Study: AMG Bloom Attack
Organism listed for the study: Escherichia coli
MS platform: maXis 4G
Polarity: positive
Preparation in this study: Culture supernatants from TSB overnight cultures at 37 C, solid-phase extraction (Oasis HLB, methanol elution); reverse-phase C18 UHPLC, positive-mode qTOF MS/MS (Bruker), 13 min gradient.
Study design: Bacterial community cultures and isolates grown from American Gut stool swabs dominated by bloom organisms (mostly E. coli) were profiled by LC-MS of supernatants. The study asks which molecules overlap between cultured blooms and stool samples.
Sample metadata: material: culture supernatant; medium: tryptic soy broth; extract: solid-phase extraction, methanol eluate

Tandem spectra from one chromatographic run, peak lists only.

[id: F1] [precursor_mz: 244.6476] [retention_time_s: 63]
Ion m/z  RelativeIntensity
243.128  143
227.104  143
226.155  228
226.129  280
224.117  196
217.135  678
198.136  328
194.132  153
179.032  159
171.060  169
170.064  228
157.037  175
154.072  164
130.085  561
130.064  333
129.103  333
125.113  191
120.080  1000
112.080  185
103.054  339
84.079  868
84.043  222
$$$$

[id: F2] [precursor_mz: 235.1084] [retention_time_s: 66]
Ion m/z  RelativeIntensity
235.110  582
217.102  47
208.115  49
207.111  499
207.084  116
193.099  45
189.102  65
178.055  54
166.058  58
162.089  110
160.076  92
145.089  65
145.062  55
144.080  160
133.067  45
131.005  44
121.086  134
120.081  1000
116.064  44
110.074  58
103.054  52
84.072  62
$$$$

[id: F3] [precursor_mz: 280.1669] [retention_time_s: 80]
Ion m/z  RelativeIntensity
280.168  72
270.167  50
256.174  78
256.099  60
245.167  75
244.166  475
229.060  50
221.011  56
217.135  154
213.110  50
181.112  53
179.916  61
170.055  52
169.138  151
169.097  75
154.123  53
153.103  83
147.113  132
107.050  56
95.063  50
86.096  1000
84.083  80
$$$$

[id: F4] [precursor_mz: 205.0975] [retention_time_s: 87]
Ion m/z  RelativeIntensity
205.100  1000
188.069  147
178.103  97
177.102  80
170.057  139
160.079  76
144.083  46
144.056  105
136.080  71
134.079  71
133.090  126
130.051  118
127.038  84
121.084  189
120.082  975
120.050  219
114.042  395
103.056  118
91.054  223
$$$$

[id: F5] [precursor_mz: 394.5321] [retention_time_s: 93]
Ion m/z  RelativeIntensity
379.199  158
376.673  169
376.190  919
367.184  197
361.189  166
274.123  200
251.151  192
246.119  192
240.139  361
235.095  184
223.155  434
197.136  143
195.110  164
178.135  369
157.095  153
148.060  1000
130.050  538
120.080  275
110.070  657
102.056  506
88.036  153
84.044  998
$$$$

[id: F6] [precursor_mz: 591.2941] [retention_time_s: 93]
Ion m/z  RelativeIntensity
591.295  1000
518.276  75
468.232  85
431.215  90
425.713  79
379.204  95
361.198  212
355.161  85
332.144  601
331.134  207
281.736  74
251.149  344
242.152  136
240.130  122
239.154  80
235.093  111
223.154  215
183.149  80
178.131  244
167.079  88
129.101  90
110.071  311
$$$$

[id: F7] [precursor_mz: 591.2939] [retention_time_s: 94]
Ion m/z  RelativeIntensity
591.294  1000
582.811  60
474.255  90
425.729  64
416.725  55
376.182  56
363.084  80
361.196  60
335.096  138
333.059  74
332.146  396
331.134  237
251.151  167
239.151  62
235.094  82
234.127  58
223.155  147
203.121  60
178.136  192
178.113  60
157.097  61
110.070  302
$$$$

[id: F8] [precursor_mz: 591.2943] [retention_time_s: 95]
Ion m/z  RelativeIntensity
591.296  1000
583.276  55
582.278  58
518.266  72
517.772  112
476.783  54
474.251  78
411.725  77
361.191  105
360.675  67
337.113  62
332.145  423
331.139  477
304.124  59
251.149  100
223.155  257
179.144  56
178.134  188
163.097  59
129.109  64
110.071  322
84.080  87
$$$$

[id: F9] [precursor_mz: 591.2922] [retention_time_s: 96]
Ion m/z  RelativeIntensity
591.294  1000
582.291  78
426.224  101
425.726  93
417.226  80
361.200  120
360.678  97
332.145  529
331.135  292
312.153  81
280.101  113
279.068  77
239.156  89
224.155  144
223.156  295
222.124  109
179.142  93
178.134  235
167.084  99
157.099  128
129.102  81
110.072  391
$$$$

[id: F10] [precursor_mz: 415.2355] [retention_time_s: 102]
Ion m/z  RelativeIntensity
318.171  50
317.190  52
316.184  367
310.212  168
238.124  46
237.123  452
220.122  60
219.112  1000
219.070  46
211.147  98
205.113  42
197.128  393
183.149  64
169.135  81
110.071  44
86.096  66
$$$$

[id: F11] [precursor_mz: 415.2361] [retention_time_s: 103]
Ion m/z  RelativeIntensity
397.242  81
317.195  301
316.183  1000
311.688  105
310.208  147
309.141  101
282.150  83
261.128  86
237.121  431
236.106  79
220.113  235
219.111  921
211.142  207
201.125  105
197.128  442
183.149  358
169.133  541
159.092  90
130.067  101
129.101  105
125.071  88
86.096  275
$$$$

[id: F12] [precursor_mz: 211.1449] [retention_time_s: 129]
Ion m/z  RelativeIntensity
211.147  1000
200.041  37
193.079  50
185.169  62
183.167  85
183.142  68
183.089  37
163.027  42
154.076  68
153.058  53
127.125  42
126.083  37
114.085  40
113.963  45
110.073  40
105.068  172
103.056  45
98.058  58
97.083  37
94.057  40
91.053  50
86.096  229
$$$$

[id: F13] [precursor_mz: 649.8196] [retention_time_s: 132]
Ion m/z  RelativeIntensity
649.820  659
542.266  87
541.764  123
493.740  111
493.239  221
413.162  139
388.171  98
363.180  85
349.163  97
315.175  169
314.171  1000
310.142  68
285.103  163
266.125  84
235.119  112
221.104  183
217.119  355
207.124  63
193.108  73
166.062  61
165.077  62
110.071  79
$$$$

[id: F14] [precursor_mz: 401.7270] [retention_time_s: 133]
Ion m/z  RelativeIntensity
396.262  128
299.208  246
282.183  42
281.198  69
271.214  41
261.124  94
245.133  95
244.130  1000
233.128  93
227.103  161
200.140  66
183.148  68
182.130  44
181.134  95
155.118  60
147.076  332
136.076  230
130.050  152
129.102  210
101.107  43
84.081  485
84.044  60
$$$$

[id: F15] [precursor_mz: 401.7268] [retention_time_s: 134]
Ion m/z  RelativeIntensity
396.260  115
338.849  40
299.209  215
281.197  71
261.125  100
245.132  109
244.129  1000
233.129  66
227.103  157
200.139  41
183.151  55
181.135  58
147.076  289
136.076  299
130.050  97
129.102  134
84.080  288
$$$$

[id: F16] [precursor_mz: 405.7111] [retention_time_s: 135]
Ion m/z  RelativeIntensity
391.199  62
292.129  49
245.132  58
244.129  402
239.151  41
227.104  49
181.098  125
147.076  136
147.045  121
137.079  77
136.076  1000
130.048  65
129.102  128
120.080  66
119.049  108
91.054  99
84.081  73
84.044  51
$$$$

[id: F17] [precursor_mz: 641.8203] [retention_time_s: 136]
Ion m/z  RelativeIntensity
641.821  582
533.765  141
485.739  102
485.241  202
397.166  199
380.172  72
363.179  110
315.174  162
314.171  1000
270.109  64
269.106  392
266.124  102
252.080  68
241.112  93
235.119  191
217.118  368
207.123  78
166.061  148
155.093  83
148.086  66
110.071  186
101.071  62
$$$$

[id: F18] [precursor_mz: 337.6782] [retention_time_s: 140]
Ion m/z  RelativeIntensity
268.165  46
261.122  135
245.131  97
244.129  1000
233.128  202
227.102  123
171.113  151
147.076  189
144.120  43
143.117  688
136.075  85
130.049  135
84.044  59
$$$$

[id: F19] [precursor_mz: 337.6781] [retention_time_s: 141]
Ion m/z  RelativeIntensity
268.165  50
261.122  156
245.131  107
244.128  1000
233.127  190
227.102  119
171.112  163
147.076  178
144.120  47
143.117  712
136.075  70
130.049  137
84.044  68
$$$$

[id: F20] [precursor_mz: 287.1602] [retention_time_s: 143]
Ion m/z  RelativeIntensity
217.132  49
215.133  52
214.129  549
197.104  43
186.134  197
169.107  112
157.109  57
156.094  48
155.080  67
142.097  388
127.085  150
120.080  213
116.070  1000
112.087  110
$$$$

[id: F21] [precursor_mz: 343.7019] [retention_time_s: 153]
Ion m/z  RelativeIntensity
311.182  115
230.158  78
229.154  1000
217.133  83
214.130  494
197.103  126
186.134  204
183.148  54
169.108  269
157.106  75
156.095  173
155.080  118
142.097  360
140.082  51
127.086  154
120.080  121
113.070  40
112.086  217
86.095  48
$$$$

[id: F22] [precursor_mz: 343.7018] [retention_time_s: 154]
Ion m/z  RelativeIntensity
311.182  115
230.157  101
229.154  1000
217.133  53
216.132  41
214.129  364
197.103  81
186.134  101
183.148  54
169.108  160
157.108  63
156.094  177
155.081  72
142.097  372
127.086  97
120.080  94
112.086  126
$$$$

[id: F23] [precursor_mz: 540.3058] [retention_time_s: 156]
Ion m/z  RelativeIntensity
537.301  73
417.739  102
409.242  68
391.232  42
316.188  89
312.192  48
308.197  94
294.180  56
230.112  43
228.133  185
216.142  142
215.139  1000
211.143  72
201.141  79
200.139  678
195.113  49
183.149  114
183.113  92
167.119  41
155.118  125
141.101  84
86.096  215
$$$$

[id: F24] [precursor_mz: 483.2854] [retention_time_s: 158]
Ion m/z  RelativeIntensity
417.738  66
409.241  42
316.185  55
308.196  75
216.141  115
215.139  1000
211.142  170
183.149  177
126.054  71
86.096  145
$$$$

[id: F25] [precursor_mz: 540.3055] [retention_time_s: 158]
Ion m/z  RelativeIntensity
537.304  78
418.239  76
417.738  90
409.241  55
316.185  82
312.192  53
308.196  101
230.114  50
228.135  148
216.141  122
215.139  1000
211.144  137
201.128  66
200.139  608
195.112  60
183.149  172
183.113  67
167.117  49
155.117  138
141.103  99
126.055  60
86.096  231
$$$$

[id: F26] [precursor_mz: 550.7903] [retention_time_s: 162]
Ion m/z  RelativeIntensity
366.219  46
365.218  190
360.192  42
337.223  138
263.138  95
252.134  50
245.129  85
235.144  164
231.116  96
230.113  1000
217.134  141
213.087  86
183.149  95
155.081  174
136.075  279
133.060  45
127.086  62
120.080  40
$$$$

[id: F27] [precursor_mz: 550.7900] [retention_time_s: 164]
Ion m/z  RelativeIntensity
365.217  195
360.190  49
337.223  148
263.139  94
252.134  43
245.128  109
235.143  169
231.114  98
230.113  1000
217.133  135
213.087  102
183.149  90
155.081  185
136.075  292
133.061  42
127.086  49
120.080  50
$$$$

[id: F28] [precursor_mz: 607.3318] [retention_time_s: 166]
Ion m/z  RelativeIntensity
594.320  68
376.221  65
365.217  142
337.221  78
259.155  48
252.132  57
245.127  57
231.116  127
230.113  1000
217.134  173
213.160  114
213.085  71
185.164  142
183.148  118
155.081  175
136.075  259
133.060  51
120.080  70
86.096  92
$$$$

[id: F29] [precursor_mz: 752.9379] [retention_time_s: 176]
Ion m/z  RelativeIntensity
621.338  50
620.334  67
361.194  312
360.192  1000
344.179  49
312.188  64
308.196  80
264.142  96
263.139  465
244.130  44
230.115  43
229.158  88
211.144  94
199.108  46
197.130  58
195.104  50
186.082  44
183.149  192
169.134  66
126.055  63
120.084  55
86.096  64
$$$$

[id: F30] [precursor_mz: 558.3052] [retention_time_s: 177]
Ion m/z  RelativeIntensity
537.301  70
329.149  190
265.136  95
264.133  303
237.124  150
236.139  1000
230.114  70
229.157  74
220.119  67
219.112  409
215.140  287
211.145  123
200.135  77
183.149  123
169.135  72
167.112  75
163.050  198
152.034  151
151.050  605
134.023  72
86.097  128
84.043  112
$$$$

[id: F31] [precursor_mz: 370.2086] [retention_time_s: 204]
Ion m/z  RelativeIntensity
357.881  95
323.092  124
309.065  87
305.035  111
302.130  148
301.127  608
298.003  114
274.138  249
273.137  926
242.146  90
230.094  85
229.153  569
217.068  146
206.055  1000
183.148  106
180.993  77
180.070  130
178.060  733
172.906  98
169.985  111
160.048  164
99.994  87
$$$$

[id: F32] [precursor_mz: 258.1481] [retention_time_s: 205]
Ion m/z  RelativeIntensity
258.149  1000
214.932  19
212.105  22
199.095  65
198.090  116
196.078  27
186.047  16
184.077  99
183.067  63
177.057  17
172.076  32
170.063  19
162.051  33
159.066  52
158.063  33
156.080  18
154.063  22
146.059  24
132.048  39
130.063  30
129.071  43
128.053  24
$$$$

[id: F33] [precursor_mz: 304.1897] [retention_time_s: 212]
Ion m/z  RelativeIntensity
304.188  1000
286.173  261
278.137  83
262.928  91
241.122  80
240.136  95
237.098  87
212.107  87
198.092  201
194.115  83
184.073  246
183.068  148
183.003  83
175.092  72
174.062  95
170.059  102
167.022  91
159.069  489
158.053  72
126.057  110
108.075  76
74.928  83
$$$$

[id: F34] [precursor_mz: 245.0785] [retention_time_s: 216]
Ion m/z  RelativeIntensity
245.080  186
222.037  145
191.066  210
176.998  153
172.072  1000
165.006  250
161.026  242
159.067  863
158.056  137
154.975  161
154.062  218
128.038  129
125.071  177
120.081  315
103.950  169
85.064  169
$$$$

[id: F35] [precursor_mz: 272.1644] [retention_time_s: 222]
Ion m/z  RelativeIntensity
272.164  1000
266.906  66
257.045  88
230.144  88
212.113  127
202.084  64
198.090  182
186.091  130
185.088  86
184.076  166
183.063  144
182.070  64
181.051  69
180.079  66
176.074  72
174.953  75
162.050  72
161.130  69
154.064  64
154.025  66
145.088  66
91.054  105
$$$$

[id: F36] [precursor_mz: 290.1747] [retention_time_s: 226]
Ion m/z  RelativeIntensity
265.985  304
256.980  304
242.956  304
242.126  329
230.126  392
203.100  456
202.085  266
201.114  228
191.038  354
189.073  405
188.065  380
184.085  405
181.077  304
161.081  329
160.078  1000
160.051  316
143.074  266
142.057  304
129.142  278
117.049  253
98.976  316
83.021  734
$$$$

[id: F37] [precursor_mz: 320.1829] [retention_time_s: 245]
Ion m/z  RelativeIntensity
320.179  1000
310.901  100
301.023  88
299.107  84
297.057  96
293.109  100
289.102  56
277.851  52
271.032  68
239.065  92
219.004  120
177.007  60
167.994  80
127.994  108
$$$$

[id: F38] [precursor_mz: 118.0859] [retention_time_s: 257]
Ion m/z  RelativeIntensity
118.086  1000
93.929  49
$$$$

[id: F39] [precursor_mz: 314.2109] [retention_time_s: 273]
Ion m/z  RelativeIntensity
314.211  1000
308.894  33
296.216  33
252.961  37
248.895  27
231.062  32
218.117  57
216.101  29
197.081  36
196.133  30
184.072  78
183.071  32
175.067  53
174.059  40
172.050  29
166.067  28
162.056  120
159.064  124
130.066  29
95.087  43
83.086  31
81.068  27
$$$$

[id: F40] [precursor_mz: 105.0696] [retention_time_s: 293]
Ion m/z  RelativeIntensity
105.071  1000
79.054  138
77.037  52
$$$$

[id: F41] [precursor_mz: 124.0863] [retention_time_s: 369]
Ion m/z  RelativeIntensity
124.088  1000
116.976  79
115.932  52
106.074  146
106.051  86
102.943  86
$$$$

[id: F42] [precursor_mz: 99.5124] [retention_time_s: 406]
Ion m/z  RelativeIntensity
97.996  148
97.008  1000
88.056  91
87.999  134
$$$$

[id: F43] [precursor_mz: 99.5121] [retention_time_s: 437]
Ion m/z  RelativeIntensity
98.001  250
97.037  155
97.009  1000
88.002  224
79.997  267
$$$$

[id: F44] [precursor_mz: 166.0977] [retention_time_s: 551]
Ion m/z  RelativeIntensity
166.095  1000
137.088  120
137.072  71
126.092  123
125.083  350
124.084  680
$$$$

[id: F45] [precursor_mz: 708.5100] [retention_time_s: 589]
Ion m/z  RelativeIntensity
708.508  114
665.466  129
664.457  471
664.391  40
663.452  1000
608.394  97
607.389  258
552.332  41
551.326  134
496.267  182
495.266  622
440.204  97
439.204  235
383.142  165
327.078  323
251.043  92
$$$$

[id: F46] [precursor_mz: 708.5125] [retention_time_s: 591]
Ion m/z  RelativeIntensity
708.515  70
665.462  78
664.456  466
663.454  1000
608.394  120
607.389  316
551.327  118
496.269  112
495.266  381
440.207  55
439.201  228
383.141  71
327.077  150
251.047  67
$$$$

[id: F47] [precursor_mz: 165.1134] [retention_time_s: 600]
Ion m/z  RelativeIntensity
165.115  966
148.088  464
139.086  86
125.998  86
125.081  107
124.087  1000
120.080  172
107.063  249
83.059  275
$$$$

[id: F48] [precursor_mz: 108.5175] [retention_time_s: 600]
Ion m/z  RelativeIntensity
106.016  1000
99.017  183
98.010  223
97.009  536
96.009  491
88.004  424
87.034  165
87.005  603
$$$$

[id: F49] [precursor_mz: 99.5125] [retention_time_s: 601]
Ion m/z  RelativeIntensity
98.007  122
97.009  1000
89.003  53
88.004  283
78.998  68
$$$$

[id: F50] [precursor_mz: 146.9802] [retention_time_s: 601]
Ion m/z  RelativeIntensity
137.844  61
136.974  71
135.971  216
135.943  61
134.963  191
133.959  92
132.946  82
130.963  59
128.964  101
125.947  106
123.965  1000
122.964  78
121.965  66
120.976  78
119.975  235
118.967  334
117.956  177
116.973  181
116.948  146
100.957  68
95.950  125
76.930  68
$$$$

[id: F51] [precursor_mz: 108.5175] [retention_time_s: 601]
Ion m/z  RelativeIntensity
107.016  44
106.013  200
105.010  110
99.013  44
98.006  56
97.078  42
97.010  697
96.009  1000
95.011  85
93.957  86
88.004  148
87.003  634
86.013  63
77.998  56
$$$$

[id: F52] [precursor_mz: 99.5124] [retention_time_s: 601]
Ion m/z  RelativeIntensity
98.007  151
97.010  1000
96.011  152
90.951  42
88.004  312
87.005  114
$$$$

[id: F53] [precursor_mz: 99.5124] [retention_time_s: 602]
Ion m/z  RelativeIntensity
98.008  228
97.028  290
97.010  1000
96.009  742
91.876  60
90.946  43
89.002  73
88.004  387
87.004  764
79.000  52
78.000  60
$$$$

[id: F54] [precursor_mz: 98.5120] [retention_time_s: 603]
Ion m/z  RelativeIntensity
97.009  276
96.009  685
95.010  261
90.948  117
87.004  1000
86.006  56
78.000  57
77.000  59
$$$$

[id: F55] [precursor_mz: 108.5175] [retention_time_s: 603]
Ion m/z  RelativeIntensity
105.017  84
99.948  75
97.011  70
96.010  993
95.014  82
87.004  1000
86.006  86
$$$$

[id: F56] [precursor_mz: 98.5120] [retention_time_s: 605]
Ion m/z  RelativeIntensity
97.009  84
96.009  1000
87.004  854
86.009  93
77.996  62
$$$$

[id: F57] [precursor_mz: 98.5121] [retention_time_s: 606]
Ion m/z  RelativeIntensity
97.011  74
96.009  1000
95.011  84
87.004  802
86.008  101
77.999  78
$$$$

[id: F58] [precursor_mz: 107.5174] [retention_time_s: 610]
Ion m/z  RelativeIntensity
104.016  131
99.937  68
98.006  104
97.953  64
96.009  709
95.012  526
90.946  52
88.953  96
88.931  159
87.004  458
86.007  1000
77.999  120
$$$$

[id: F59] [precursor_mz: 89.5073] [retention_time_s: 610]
Ion m/z  RelativeIntensity
87.004  1000
86.006  68
$$$$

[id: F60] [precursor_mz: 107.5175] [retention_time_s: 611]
Ion m/z  RelativeIntensity
105.012  143
104.016  132
100.024  47
98.951  60
96.010  769
95.012  738
91.966  73
90.948  148
88.931  184
88.884  70
87.005  1000
86.006  873
77.004  81
$$$$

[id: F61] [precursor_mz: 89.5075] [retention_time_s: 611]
Ion m/z  RelativeIntensity
87.004  1000
77.998  78
$$$$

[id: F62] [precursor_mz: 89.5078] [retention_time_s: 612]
Ion m/z  RelativeIntensity
87.005  1000
77.998  45
$$$$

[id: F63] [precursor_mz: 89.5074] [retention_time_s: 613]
Ion m/z  RelativeIntensity
87.004  1000
86.006  42
78.000  50
$$$$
